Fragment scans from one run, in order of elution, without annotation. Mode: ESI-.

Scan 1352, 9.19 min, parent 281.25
281.25 [100], 281.27 [2]

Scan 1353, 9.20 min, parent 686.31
126.90 [67], 281.25 [45], 312.29 [100], 520.56 [54]

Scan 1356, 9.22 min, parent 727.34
126.90 [7], 205.16 [65], 206.16 [4], 255.23 [12], 299.14 [38], 300.14 [9], 521.17 [4], 653.30 [100], 654.30 [40], 655.31 [5], 667.32 [5], 680.62 [3], 727.33 [5]

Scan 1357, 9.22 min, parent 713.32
126.91 [6], 205.16 [12], 206.16 [6], 281.25 [32], 299.14 [24], 493.14 [6], 653.30 [100], 654.30 [34], 713.33 [7]

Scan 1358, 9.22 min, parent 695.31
365.31 [2], 447.14 [2], 695.31 [100]

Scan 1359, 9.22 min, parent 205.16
189.13 [9], 205.16 [100]

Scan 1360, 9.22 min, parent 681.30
126.90 [12], 287.01 [7], 681.29 [100]

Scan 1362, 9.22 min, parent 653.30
126.91 [100], 172.84 [45]

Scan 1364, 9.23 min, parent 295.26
295.27 [100]

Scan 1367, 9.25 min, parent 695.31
285.21 [1], 297.13 [1], 427.18 [1], 447.14 [1], 523.27 [1], 653.31 [1], 695.31 [100], 695.38 [1], 695.48 [1], 695.52 [1]

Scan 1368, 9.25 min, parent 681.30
126.90 [2], 474.38 [1], 484.07 [1], 653.30 [3], 654.31 [1], 681.30 [100]

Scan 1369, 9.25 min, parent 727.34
126.90 [5], 205.16 [55], 206.16 [5], 255.23 [22], 298.26 [3], 299.14 [51], 300.14 [3], 653.30 [100], 654.31 [30], 655.31 [10], 727.34 [9]

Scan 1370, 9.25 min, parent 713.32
281.25 [24], 299.14 [43], 653.30 [100], 654.30 [32], 655.32 [13], 713.32 [14], 713.44 [20]

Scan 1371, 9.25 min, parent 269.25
269.25 [100]

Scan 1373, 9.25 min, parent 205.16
205.16 [100]

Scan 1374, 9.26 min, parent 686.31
126.91 [100], 281.25 [86], 641.56 [74]

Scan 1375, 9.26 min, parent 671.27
671.27 [100]

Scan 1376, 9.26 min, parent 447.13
447.14 [100]

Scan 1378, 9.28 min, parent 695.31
126.90 [1], 352.02 [1], 447.14 [2], 653.30 [1], 695.19 [1], 695.31 [100]

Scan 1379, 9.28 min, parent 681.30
126.90 [5], 312.29 [1], 447.13 [2], 447.14 [1], 478.30 [1], 517.25 [1], 653.30 [3], 654.30 [1], 681.24 [2], 681.30 [100]

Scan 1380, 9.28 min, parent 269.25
269.25 [100]

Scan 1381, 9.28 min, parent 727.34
205.16 [45], 255.23 [47], 299.14 [62], 300.15 [15], 653.30 [100], 654.31 [25], 655.31 [11]

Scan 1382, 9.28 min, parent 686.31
126.90 [100], 205.13 [29]

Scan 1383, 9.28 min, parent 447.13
363.19 [57], 447.12 [100], 447.14 [83]

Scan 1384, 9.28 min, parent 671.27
126.91 [82], 671.25 [41], 671.27 [100]

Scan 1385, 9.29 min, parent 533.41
126.91 [48], 325.25 [6], 457.35 [12], 473.39 [100], 474.39 [28], 475.39 [8]

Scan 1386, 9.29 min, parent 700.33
126.91 [10], 305.00 [10], 312.29 [100], 313.29 [30], 456.27 [10], 476.26 [12], 496.28 [8], 516.29 [10], 641.57 [56], 642.58 [27], 643.56 [14], 698.32 [35]

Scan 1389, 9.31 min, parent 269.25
269.25 [100]

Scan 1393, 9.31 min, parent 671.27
126.91 [37], 654.37 [20], 671.27 [100]

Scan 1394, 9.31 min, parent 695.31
126.90 [1], 447.14 [3], 695.31 [100]

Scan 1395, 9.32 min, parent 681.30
126.90 [16], 351.22 [4], 654.30 [4], 681.17 [3], 681.30 [100]

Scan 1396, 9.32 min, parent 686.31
126.90 [100], 281.24 [56], 281.25 [80], 312.29 [79], 329.29 [41]

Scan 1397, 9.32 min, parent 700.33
126.91 [27], 264.99 [9], 305.00 [11], 312.29 [100], 313.30 [14], 456.27 [11], 476.28 [20], 516.29 [12], 641.57 [47], 642.58 [24], 698.31 [15]

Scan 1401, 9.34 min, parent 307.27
307.26 [100]

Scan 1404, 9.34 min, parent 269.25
251.24 [3], 269.25 [100]

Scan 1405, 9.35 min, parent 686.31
126.91 [100], 272.05 [57], 312.29 [77], 476.27 [63]

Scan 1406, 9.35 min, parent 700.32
126.91 [24], 293.16 [11], 312.29 [100], 313.30 [7], 456.26 [9], 476.28 [12], 477.28 [7], 641.57 [18]

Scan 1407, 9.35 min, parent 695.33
205.16 [3], 447.13 [3], 695.31 [100]

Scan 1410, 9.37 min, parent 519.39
473.39 [100]

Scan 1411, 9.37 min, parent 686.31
126.91 [100], 641.56 [59]

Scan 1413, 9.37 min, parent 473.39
473.28 [29], 473.31 [33], 473.39 [100]

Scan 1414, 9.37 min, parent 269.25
268.23 [4], 269.25 [100]

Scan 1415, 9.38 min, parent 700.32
126.90 [24], 305.00 [18], 312.29 [100], 313.30 [13], 456.27 [14], 476.28 [25], 496.28 [14], 516.29 [15], 517.29 [8], 641.57 [49], 642.58 [10]

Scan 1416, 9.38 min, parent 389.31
329.29 [100]

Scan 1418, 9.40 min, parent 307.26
307.27 [100]

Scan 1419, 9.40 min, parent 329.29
264.99 [3], 269.25 [18], 270.25 [8], 281.25 [3], 311.28 [11], 312.28 [3], 313.26 [8], 329.29 [100]

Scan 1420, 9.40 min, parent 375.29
281.25 [100]

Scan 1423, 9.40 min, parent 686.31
126.90 [80], 281.25 [86], 357.25 [100], 641.57 [90]

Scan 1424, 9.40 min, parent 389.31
329.28 [100]

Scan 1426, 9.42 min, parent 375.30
306.19 [100]

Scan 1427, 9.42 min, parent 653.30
126.91 [58], 653.30 [100]

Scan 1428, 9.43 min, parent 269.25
269.25 [100]

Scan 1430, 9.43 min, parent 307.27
306.20 [12], 307.27 [100]

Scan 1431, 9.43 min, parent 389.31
329.29 [100]

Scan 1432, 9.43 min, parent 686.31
126.91 [100], 496.28 [49], 641.57 [63]

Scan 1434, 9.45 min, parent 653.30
126.91 [70], 653.30 [100]

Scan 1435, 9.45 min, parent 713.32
126.91 [7], 299.14 [25], 653.30 [100], 654.30 [32], 655.31 [9], 713.38 [8]

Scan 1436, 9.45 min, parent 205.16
205.16 [100]

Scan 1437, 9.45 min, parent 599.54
126.90 [7], 269.25 [100], 270.25 [23], 427.69 [2], 533.36 [1]

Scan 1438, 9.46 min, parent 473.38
473.38 [100]

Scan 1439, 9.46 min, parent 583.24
126.90 [30], 161.10 [2], 255.20 [1], 255.23 [76], 256.24 [13], 269.25 [100], 270.25 [14], 271.25 [1], 271.26 [1], 281.25 [29], 282.25 [8], 283.26 [4], 293.17 [1], 339.32 [1], 363.18 [2], 531.37 [3], 533.35 [9], 534.36 [4]

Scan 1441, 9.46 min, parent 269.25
251.23 [1], 269.25 [100]

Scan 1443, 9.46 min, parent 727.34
205.16 [30], 255.23 [19], 299.14 [43], 300.15 [10], 653.26 [7], 653.30 [100], 654.31 [44], 655.31 [9]

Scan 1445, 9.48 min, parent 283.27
282.25 [100], 283.24 [15], 283.26 [98]

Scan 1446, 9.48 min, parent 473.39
473.39 [100]

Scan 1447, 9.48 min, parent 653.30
126.91 [100], 249.73 [83], 653.30 [90]

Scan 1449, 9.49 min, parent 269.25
269.25 [100]

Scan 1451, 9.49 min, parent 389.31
329.28 [100]

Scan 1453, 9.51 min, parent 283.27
282.25 [52], 283.26 [100]

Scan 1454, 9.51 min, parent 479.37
389.25 [100]

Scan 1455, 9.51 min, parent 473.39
103.71 [43], 473.39 [100]

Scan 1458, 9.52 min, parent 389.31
138.02 [100]

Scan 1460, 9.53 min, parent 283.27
211.10 [12], 283.25 [15], 283.26 [100]

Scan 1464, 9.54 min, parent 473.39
457.35 [55], 473.28 [25], 473.30 [44], 473.39 [100]

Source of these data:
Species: Asparagopsis taxiformis
Mass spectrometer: Bruker timsTOF
Material: gametophyte thalli
Sampling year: 2023
Time: Summer
This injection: site: Bat galim; chromatography: Reversed phase; Phenomenex Kinetex C18 (50 x 2.1mm,1.7um)
Title: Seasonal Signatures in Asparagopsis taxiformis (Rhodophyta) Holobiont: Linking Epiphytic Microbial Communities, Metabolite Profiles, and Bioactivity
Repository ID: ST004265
